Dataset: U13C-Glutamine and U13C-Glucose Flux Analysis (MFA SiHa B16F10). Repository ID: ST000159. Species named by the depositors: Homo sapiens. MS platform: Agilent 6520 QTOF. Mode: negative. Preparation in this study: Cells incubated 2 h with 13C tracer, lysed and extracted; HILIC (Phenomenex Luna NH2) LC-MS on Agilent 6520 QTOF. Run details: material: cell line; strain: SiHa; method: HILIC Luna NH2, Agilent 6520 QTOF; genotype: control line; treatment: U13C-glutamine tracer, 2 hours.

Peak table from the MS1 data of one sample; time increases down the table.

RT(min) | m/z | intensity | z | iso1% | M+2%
15.49 | 432.263 | 1.2e3 | - | - | -
15.49 | 253.075 | 1.1e3 | - | - | -
15.49 | 192.071 | 1.1e3 | - | - | -
15.49 | 396.863 | 1.1e3 | - | - | -
15.50 | 270.879 | 1.1e3 | - | - | -
15.52 | 275.105 | 1.7e3 | - | - | -
15.52 | 447.276 | 1.2e3 | - | - | -
15.52 | 243.095 | 1.0e3 | - | - | -
15.54 | 234.924 | 2.0e3 | - | - | -
15.54 | 271.099 | 1.5e3 | - | - | -
15.54 | 265.076 | 1.2e3 | - | - | -
15.55 | 449.286 | 1.3e3 | - | - | -
15.55 | 325.166 | 1.0e3 | - | - | -
15.57 | 310.900 | 2.5e3 | - | - | -
15.57 | 286.911 | 2.0e3 | - | - | -
15.57 | 475.301 | 1.2e3 | - | - | -
15.57 | 186.974 | 1.2e3 | - | - | -
15.57 | 150.939 | 1.2e3 | - | - | -
15.57 | 288.910 | 1.1e3 | - | - | -
15.59 | 233.924 | 2.5e3 | - | - | -
15.59 | 114.927 | 1.0e3 | - | - | -
15.60 | 239.060 | 3.2e3 | - | - | -
15.60 | 204.913 | 2.4e3 | - | - | -
15.60 | 220.888 | 1.0e3 | - | - | -
15.62 | 345.037 | 1.3e3 | - | - | -
15.64 | 122.970 | 3.0e3 | - | - | -
15.64 | 216.921 | 1.3e3 | - | - | -
15.64 | 261.076 | 1.2e3 | - | - | -
15.65 | 258.921 | 3.1e3 | - | - | -
15.65 | 218.070 | 1.8e3 | - | - | -
15.65 | 254.907 | 1.4e3 | - | - | -
15.65 | 433.293 | 1.3e3 | - | - | -
15.65 | 293.893 | 1.2e3 | - | - | -
15.65 | 168.045 | 1.0e3 | - | - | -
15.67 | 189.059 | 3.2e3 | - | - | -
15.67 | 233.062 | 1.8e3 | - | - | -
15.67 | 193.065 | 1.8e3 | - | - | -
15.67 | 270.881 | 1.8e3 | - | - | -
15.67 | 208.077 | 1.5e3 | - | - | -
15.69 | 192.903 | 1.6e3 | - | - | -
15.70 | 88.043 | 2.2e3 | - | - | -
15.70 | 254.959 | 2.0e3 | - | - | -
15.70 | 196.023 | 1.7e3 | - | - | -
15.70 | 144.068 | 1.1e3 | - | - | -
15.70 | 211.077 | 1.0e3 | - | - | -
15.72 | 187.097 | 2.1e3 | - | - | -
15.72 | 96.972 | 1.8e3 | - | - | -
15.74 | 517.116 | 1.4e3 | - | - | -
15.74 | 198.964 | 1.2e3 | - | - | -
15.74 | 261.127 | 1.1e3 | - | - | -
15.75 | 138.946 | 2.8e3 | - | - | -
15.75 | 263.011 | 2.0e3 | - | - | -
15.75 | 247.989 | 1.3e3 | - | - | -
15.75 | 285.049 | 1.0e3 | - | - | -
15.77 | 96.977 | 2.3e3 | - | - | -
15.77 | 255.239 | 2.0e3 | - | - | -
15.77 | 173.086 | 1.7e3 | - | - | -
15.77 | 196.029 | 1.6e3 | - | - | -
15.77 | 120.986 | 1.5e3 | - | - | -
15.77 | 416.275 | 1.2e3 | - | - | -
15.77 | 112.046 | 1.2e3 | - | - | -
15.77 | 539.096 | 1.1e3 | - | - | -
15.79 | 147.033 | 2.3e3 | - | - | -
15.79 | 176.935 | 2.1e3 | - | - | -
15.79 | 421.070 | 1.8e3 | - | - | -
15.79 | 254.965 | 1.8e3 | - | - | -
15.80 | 204.920 | 1.9e3 | - | - | -
15.80 | 443.052 | 1.3e3 | - | - | -
15.80 | 275.113 | 1.1e3 | - | - | -
15.80 | 173.114 | 1.1e3 | - | - | -
15.80 | 272.007 | 1.0e3 | - | - | -
15.82 | 635.132 | 1.7e3 | - | - | -
15.82 | 433.300 | 1.2e3 | - | - | -
15.82 | 349.986 | 1.2e3 | - | - | -
15.84 | 147.038 | 1.8e3 | - | - | -
15.84 | 247.993 | 1.6e3 | - | - | -
15.85 | 78.966 | 2.8e3 | - | - | -
15.85 | 132.942 | 2.6e3 | - | - | -
15.85 | 168.050 | 1.2e3 | - | - | -
15.85 | 120.042 | 1.1e3 | - | - | -
15.85 | 145.104 | 1.0e3 | - | - | -
15.85 | 432.271 | 1.0e3 | - | - | -
15.87 | 138.950 | 2.5e3 | - | - | -
15.87 | 350.047 | 2.1e3 | - | - | -
15.87 | 288.008 | 1.2e3 | - | - | -
15.89 | 120.989 | 1.6e3 | - | - | -
15.89 | 114.932 | 1.1e3 | - | - | -
15.90 | 98.958 | 1.9e3 | - | - | -
15.90 | 705.992 | 1.8e3 | - | - | -
15.90 | 283.270 | 1.2e3 | - | - | -
15.92 | 139.004 | 2.2e3 | - | - | -
15.92 | 73.034 | 1.5e3 | - | - | -
15.92 | 159.016 | 1.4e3 | - | - | -
15.92 | 861.075 | 1.1e3 | 1 | 37 | -
15.94 | 279.044 | 2.2e3 | 1 | 19 | -
15.94 | 242.091 | 1.3e3 | - | - | -
15.94 | 220.896 | 1.1e3 | - | - | -
15.94 | 170.979 | 1.0e3 | - | - | -
15.95 | 839.092 | 2.1e3 | - | - | -
15.95 | 275.029 | 2.0e3 | - | - | -
15.95 | 278.048 | 1.3e3 | - | - | -
15.97 | 193.065 | 1.1e3 | - | - | -
15.97 | 212.918 | 1.1e3 | - | - | -
15.99 | 687.999 | 3.0e3 | - | - | -
15.99 | 155.956 | 2.3e3 | - | - | -
15.99 | 255.241 | 1.5e3 | - | - | -
15.99 | 271.105 | 1.4e3 | - | - | -
15.99 | 283.054 | 1.2e3 | - | - | -
15.99 | 211.083 | 1.0e3 | - | - | -
16.00 | 188.947 | 1.3e3 | - | - | -
16.02 | 116.015 | 1.9e3 | - | - | -
16.02 | 94.988 | 1.4e3 | - | - | -
16.02 | 313.982 | 1.3e3 | - | - | -
16.02 | 935.139 | 1.0e3 | 1 | 38 | -
16.04 | 631.066 | 2.0e3 | 1 | 52 | -
16.04 | 238.000 | 1.5e3 | - | - | -
16.04 | 263.017 | 1.3e3 | - | - | -
16.04 | 639.055 | 1.0e3 | 1 | 40 | -
16.04 | 285.056 | 9.9e2 | - | - | -
16.05 | 283.274 | 1.2e3 | - | - | -
16.05 | 285.051 | 1.1e3 | - | - | -
16.05 | 186.981 | 1.0e3 | - | - | -
16.07 | 672.024 | 2.0e3 | - | - | -
16.07 | 636.550 | 1.8e3 | 2 | 64 | -
16.07 | 703.974 | 1.7e3 | - | - | -
16.07 | 193.062 | 1.6e3 | - | - | -
16.07 | 272.963 | 1.1e3 | - | - | -
16.09 | 74.029 | 2.3e3 | - | - | -
16.09 | 628.562 | 2.0e3 | - | - | -
16.09 | 668.017 | 1.8e3 | 1 | 53 | -
16.10 | 258.929 | 2.9e3 | - | - | -
16.10 | 134.979 | 1.9e3 | - | - | -
16.10 | 111.026 | 1.8e3 | - | - | -
16.10 | 176.938 | 1.6e3 | - | - | -
16.10 | 157.130 | 1.3e3 | - | - | -
16.12 | 681.988 | 3.1e3 | 1 | 27 | -
16.12 | 138.945 | 2.5e3 | - | - | -
16.12 | 784.150 | 2.2e3 | 1 | 35 | -
16.12 | 604.009 | 2.0e3 | - | - | -
16.12 | 270.887 | 2.0e3 | - | - | -
16.12 | 261.043 | 1.6e3 | - | - | -
16.12 | 285.108 | 1.5e3 | - | - | -
16.12 | 607.382 | 1.2e3 | - | - | -
16.12 | 468.129 | 1.0e3 | - | - | -
16.12 | 405.162 | 1.0e3 | - | - | -
16.14 | 624.988 | 3.1e3 | 1 | 27 | -
16.14 | 317.984 | 2.0e3 | - | - | -
16.14 | 304.060 | 2.0e3 | - | - | -
16.14 | 615.535 | 1.7e3 | 1 | 38 | -
16.14 | 255.238 | 1.7e3 | - | - | -
16.14 | 605.002 | 1.5e3 | - | - | -
16.14 | 150.945 | 1.3e3 | - | - | -
16.14 | 132.037 | 1.3e3 | - | - | -
16.14 | 433.295 | 1.3e3 | - | - | -
16.14 | 428.086 | 1.0e3 | - | - | -
16.15 | 243.031 | 2.4e3 | - | - | -
16.15 | 254.967 | 1.8e3 | - | - | -
16.15 | 453.025 | 1.7e3 | - | - | -
16.17 | 463.038 | 3.3e3 | - | - | -
16.17 | 192.909 | 2.0e3 | - | - | -
16.17 | 430.099 | 2.0e3 | - | - | -
16.17 | 313.975 | 1.9e3 | - | - | -
16.17 | 485.022 | 1.6e3 | - | - | -
16.17 | 114.932 | 1.6e3 | - | - | -
16.17 | 469.047 | 1.5e3 | - | - | -
16.17 | 354.054 | 1.4e3 | - | - | -
16.17 | 193.059 | 1.3e3 | - | - | -
16.17 | 362.008 | 1.0e3 | - | - | -
16.19 | 238.995 | 2.6e3 | - | - | -
16.19 | 234.928 | 1.6e3 | - | - | -
16.19 | 145.019 | 1.5e3 | - | - | -
16.19 | 146.043 | 1.4e3 | - | - | -
16.19 | 741.999 | 1.2e3 | - | - | -
16.19 | 282.525 | 1.1e3 | - | - | -
16.20 | 235.993 | 2.9e3 | - | - | -
16.20 | 726.023 | 2.1e3 | - | - | -
16.20 | 316.973 | 2.1e3 | - | - | -
16.20 | 305.050 | 1.9e3 | - | - | -
16.20 | 171.008 | 1.7e3 | - | - | -
16.20 | 748.010 | 1.4e3 | 1 | 39 | -
16.20 | 253.025 | 1.3e3 | - | - | -
16.20 | 320.996 | 1.3e3 | - | - | -
16.20 | 283.266 | 1.2e3 | - | - | -
16.20 | 150.035 | 1.2e3 | - | - | -
16.20 | 393.513 | 1.1e3 | - | - | -
16.20 | 468.134 | 1.1e3 | - | - | -
16.20 | 448.061 | 1.0e3 | - | - | -
16.22 | 138.983 | 2.0e3 | - | - | -
16.22 | 710.048 | 2.0e3 | 1 | 31 | -
16.22 | 384.989 | 1.9e3 | - | - | -
16.22 | 763.983 | 1.9e3 | - | - | -
16.22 | 535.040 | 1.8e3 | - | - | -
16.22 | 788.019 | 1.4e3 | - | - | -
16.22 | 416.271 | 1.2e3 | - | - | -
16.22 | 201.017 | 1.1e3 | - | - | -
16.22 | 706.991 | 1.0e3 | - | - | -
16.24 | 300.043 | 2.8e3 | - | - | -
16.24 | 664.119 | 2.7e3 | 1 | 30 | -
16.24 | 684.049 | 2.1e3 | - | - | -
16.24 | 337.900 | 1.9e3 | - | - | -
16.24 | 275.103 | 1.6e3 | - | - | -
16.24 | 229.013 | 1.6e3 | - | - | -
16.24 | 748.005 | 1.5e3 | 1 | 37 | -
16.24 | 762.029 | 1.0e3 | - | - | -
16.24 | 143.045 | 1.0e3 | - | - | -
16.24 | 610.072 | 1.0e3 | - | - | -
16.24 | 722.954 | 1.0e3 | - | - | -
16.25 | 231.029 | 1.9e3 | - | - | -
16.25 | 685.015 | 1.5e3 | - | - | -
16.25 | 271.102 | 1.3e3 | - | - | -
16.27 | 348.905 | 1.8e3 | - | - | -
16.27 | 545.029 | 1.2e3 | - | - | -
16.27 | 706.981 | 1.0e3 | - | - | -
16.29 | 254.906 | 2.8e3 | - | - | -
16.29 | 265.149 | 2.8e3 | - | - | -
16.29 | 308.881 | 2.2e3 | - | - | -
16.29 | 356.991 | 1.9e3 | - | - | -
16.29 | 312.996 | 1.1e3 | - | - | -
16.29 | 374.862 | 1.1e3 | - | - | -
16.30 | 330.882 | 3.0e3 | - | - | -
16.30 | 216.914 | 3.0e3 | - | - | -
16.30 | 291.023 | 1.5e3 | - | - | -
16.30 | 192.958 | 1.3e3 | - | - | -
16.30 | 685.000 | 1.1e3 | - | - | -
16.30 | 171.067 | 1.1e3 | - | - | -
16.30 | 152.933 | 1.0e3 | - | - | -
16.32 | 328.059 | 3.3e3 | - | - | -
16.32 | 350.841 | 3.0e3 | - | - | -
16.32 | 314.888 | 1.5e3 | - | - | -
16.32 | 440.875 | 1.3e3 | - | - | -
16.32 | 257.927 | 1.2e3 | - | - | -
16.32 | 387.001 | 1.1e3 | - | - | -
16.34 | 310.903 | 3.1e3 | - | - | -
16.34 | 366.928 | 2.7e3 | - | - | -
16.34 | 198.957 | 2.6e3 | - | - | -
16.34 | 529.047 | 2.4e3 | - | - | -
16.34 | 335.900 | 2.0e3 | - | - | -
16.34 | 338.897 | 1.5e3 | - | - | -
16.34 | 290.942 | 1.2e3 | - | - | -
16.34 | 260.877 | 1.1e3 | - | - | -
16.34 | 332.864 | 1.0e3 | - | - | -
16.34 | 406.039 | 1.0e3 | - | - | -
16.35 | 188.960 | 2.4e3 | - | - | -
16.35 | 287.954 | 1.7e3 | - | - | -
16.35 | 272.883 | 1.6e3 | - | - | -
16.35 | 436.968 | 1.3e3 | - | - | -
16.37 | 338.064 | 2.6e3 | 1 | 20 | -
16.37 | 336.998 | 1.9e3 | - | - | -
16.37 | 285.102 | 1.5e3 | - | - | -
16.37 | 312.890 | 1.2e3 | - | - | -
16.37 | 319.044 | 1.2e3 | - | - | -
16.37 | 322.050 | 1.1e3 | - | - | -
16.37 | 346.839 | 1.1e3 | - | - | -
16.39 | 266.942 | 2.6e3 | - | - | -
16.39 | 338.068 | 2.6e3 | 1 | 20 | -
16.39 | 382.101 | 2.0e3 | - | - | -
16.39 | 414.981 | 1.2e3 | - | - | -
16.39 | 285.046 | 1.1e3 | - | - | -
16.40 | 275.095 | 2.4e3 | - | - | -
16.40 | 390.831 | 1.7e3 | - | - | -
16.40 | 132.031 | 1.1e3 | - | - | -
16.40 | 166.017 | 1.1e3 | - | - | -
16.42 | 122.027 | 1.6e3 | - | - | -
16.42 | 135.027 | 1.2e3 | - | - | -
16.42 | 386.033 | 1.2e3 | - | - | -
16.44 | 145.015 | 2.2e3 | - | - | -
16.44 | 255.234 | 1.5e3 | - | - | -
16.44 | 88.990 | 1.2e3 | - | - | -
16.44 | 983.010 | 1.1e3 | - | - | -
16.45 | 150.032 | 2.7e3 | - | - | -
16.47 | 286.913 | 2.7e3 | - | - | -
16.47 | 347.061 | 1.5e3 | - | - | -
16.47 | 196.917 | 1.4e3 | - | - | -
16.49 | 254.960 | 1.9e3 | - | - | -
16.49 | 236.025 | 1.5e3 | - | - | -
16.49 | 366.019 | 1.3e3 | - | - | -
16.49 | 198.960 | 1.2e3 | - | - | -
16.49 | 312.985 | 1.0e3 | - | - | -
16.49 | 238.898 | 1.0e3 | - | - | -
16.50 | 475.301 | 1.2e3 | - | - | -
16.52 | 122.969 | 1.9e3 | - | - | -
16.52 | 405.156 | 1.3e3 | - | - | -
16.54 | 156.990 | 1.9e3 | - | - | -
16.54 | 294.890 | 1.9e3 | - | - | -
16.54 | 208.071 | 1.4e3 | - | - | -
16.55 | 253.021 | 2.2e3 | - | - | -
16.55 | 146.039 | 1.4e3 | - | - | -
16.55 | 211.079 | 1.1e3 | - | - | -
16.57 | 146.034 | 1.0e3 | - | - | -
16.59 | 247.047 | 1.6e3 | - | - | -
16.59 | 982.999 | 1.4e3 | - | - | -
16.60 | 254.897 | 2.2e3 | - | - | -
16.60 | 433.293 | 1.9e3 | - | - | -
16.60 | 177.037 | 1.6e3 | - | - | -
16.60 | 601.323 | 1.5e3 | - | - | -
16.60 | 311.901 | 1.0e3 | - | - | -
16.62 | 204.913 | 3.2e3 | - | - | -
16.62 | 238.878 | 1.8e3 | - | - | -
16.62 | 188.937 | 1.4e3 | - | - | -
16.62 | 461.290 | 1.0e3 | - | - | -
16.62 | 459.307 | 9.9e2 | - | - | -
16.64 | 196.911 | 1.9e3 | - | - | -
16.64 | 212.912 | 1.9e3 | - | - | -
16.64 | 325.023 | 1.1e3 | - | - | -
16.65 | 98.953 | 2.1e3 | - | - | -
16.65 | 240.871 | 2.0e3 | - | - | -
16.65 | 192.070 | 1.5e3 | - | - | -
16.65 | 137.937 | 1.4e3 | - | - | -
16.65 | 236.023 | 1.3e3 | - | - | -
16.65 | 157.124 | 1.1e3 | - | - | -
16.65 | 473.287 | 1.0e3 | - | - | -
16.67 | 196.993 | 1.5e3 | - | - | -
16.67 | 275.106 | 1.5e3 | - | - | -
16.67 | 432.262 | 1.3e3 | - | - | -
16.67 | 120.038 | 1.2e3 | - | - | -
16.67 | 587.305 | 1.1e3 | - | - | -
16.69 | 588.075 | 2.5e3 | - | - | -
16.69 | 604.071 | 2.3e3 | - | - | -
16.69 | 285.098 | 1.5e3 | - | - | -
16.69 | 237.870 | 1.2e3 | - | - | -
16.70 | 626.048 | 1.1e3 | - | - | -
16.70 | 291.100 | 1.1e3 | - | - | -
16.72 | 432.267 | 1.1e3 | - | - | -
16.74 | 214.914 | 2.6e3 | - | - | -
16.77 | 614.149 | 2.9e3 | - | - | -
16.77 | 604.067 | 2.3e3 | 1 | 31 | -
16.77 | 270.930 | 2.2e3 | - | - | -
16.77 | 312.987 | 1.0e3 | - | - | -
16.79 | 655.110 | 3.2e3 | 1 | 38 | -
16.79 | 285.047 | 1.3e3 | - | - | -
16.79 | 134.933 | 1.2e3 | - | - | -
16.79 | 677.089 | 1.2e3 | - | - | -
16.79 | 618.162 | 1.0e3 | - | - | -
16.80 | 654.117 | 1.7e3 | - | - | -
16.80 | 325.028 | 1.3e3 | - | - | -
16.80 | 405.162 | 1.0e3 | - | - | -
16.82 | 186.975 | 1.6e3 | - | - | -
16.84 | 248.868 | 2.1e3 | - | - | -
16.84 | 307.577 | 1.8e3 | - | - | -
16.84 | 324.048 | 1.1e3 | - | - | -
16.85 | 693.064 | 2.5e3 | - | - | -
16.85 | 709.038 | 2.4e3 | 1 | 32 | 31
16.85 | 880.023 | 1.7e3 | - | - | -
16.85 | 689.055 | 1.1e3 | - | - | -
16.85 | 652.100 | 1.1e3 | 1 | 47 | -
16.85 | 364.887 | 1.0e3 | - | - | -
16.87 | 806.992 | 1.7e3 | - | - | -
16.87 | 133.013 | 1.7e3 | - | - | -
16.87 | 983.002 | 1.5e3 | - | - | -
16.87 | 638.143 | 1.4e3 | 1 | 28 | -
16.87 | 673.081 | 1.4e3 | 1 | 43 | -
16.87 | 725.011 | 1.2e3 | - | - | -
16.89 | 286.912 | 2.8e3 | 1 | 24 | 46
16.89 | 208.935 | 2.8e3 | - | - | -
16.89 | 146.036 | 1.4e3 | - | - | -
16.89 | 615.152 | 1.3e3 | - | - | -
16.90 | 212.910 | 2.4e3 | - | - | -
16.90 | 617.163 | 1.7e3 | - | - | -
16.90 | 145.013 | 1.1e3 | - | - | -
16.90 | 155.062 | 1.0e3 | - | - | -
16.92 | 271.097 | 1.8e3 | - | - | -
16.92 | 259.019 | 1.7e3 | - | - | -
16.92 | 338.049 | 1.6e3 | - | - | -
16.92 | 374.853 | 1.0e3 | - | - | -
16.94 | 312.981 | 1.2e3 | - | - | -
16.95 | 991.295 | 1.8e3 | - | - | -
16.95 | 991.892 | 1.6e3 | - | - | -
16.95 | 309.082 | 1.1e3 | - | - | -
16.97 | 991.692 | 2.6e3 | - | - | -
16.97 | 991.490 | 2.1e3 | - | - | -
16.97 | 992.089 | 1.1e3 | - | - | -
16.99 | 291.030 | 2.4e3 | - | - | -
16.99 | 436.969 | 1.5e3 | 1 | 33 | -
16.99 | 128.035 | 1.2e3 | - | - | -
17.00 | 334.866 | 2.2e3 | - | - | -
17.00 | 235.915 | 2.0e3 | - | - | -
17.00 | 376.845 | 1.2e3 | - | - | -
17.00 | 769.059 | 1.1e3 | - | - | -
17.00 | 397.860 | 1.1e3 | - | - | -
17.00 | 132.030 | 1.0e3 | - | - | -
17.02 | 372.854 | 3.1e3 | 1 | 25 | -
17.02 | 96.970 | 2.4e3 | - | - | -
17.02 | 143.046 | 1.2e3 | - | - | -
17.02 | 151.063 | 1.1e3 | - | - | -
17.02 | 316.868 | 1.0e3 | - | - | -
17.04 | 370.854 | 2.3e3 | - | - | -
17.04 | 290.878 | 2.0e3 | - | - | -
17.04 | 134.930 | 1.8e3 | - | - | -
17.04 | 412.823 | 1.5e3 | - | - | -
17.04 | 408.803 | 1.5e3 | - | - | -
17.04 | 146.044 | 1.3e3 | - | - | -
17.04 | 405.157 | 1.0e3 | - | - | -
17.05 | 236.905 | 2.6e3 | - | - | -
17.05 | 198.917 | 2.0e3 | - | - | -
17.05 | 368.832 | 2.0e3 | - | - | -
17.05 | 392.832 | 2.0e3 | - | - | -
17.05 | 334.871 | 2.0e3 | - | - | -
17.05 | 474.837 | 1.5e3 | - | - | -
17.05 | 146.040 | 1.2e3 | - | - | -
17.05 | 394.836 | 1.2e3 | - | - | -
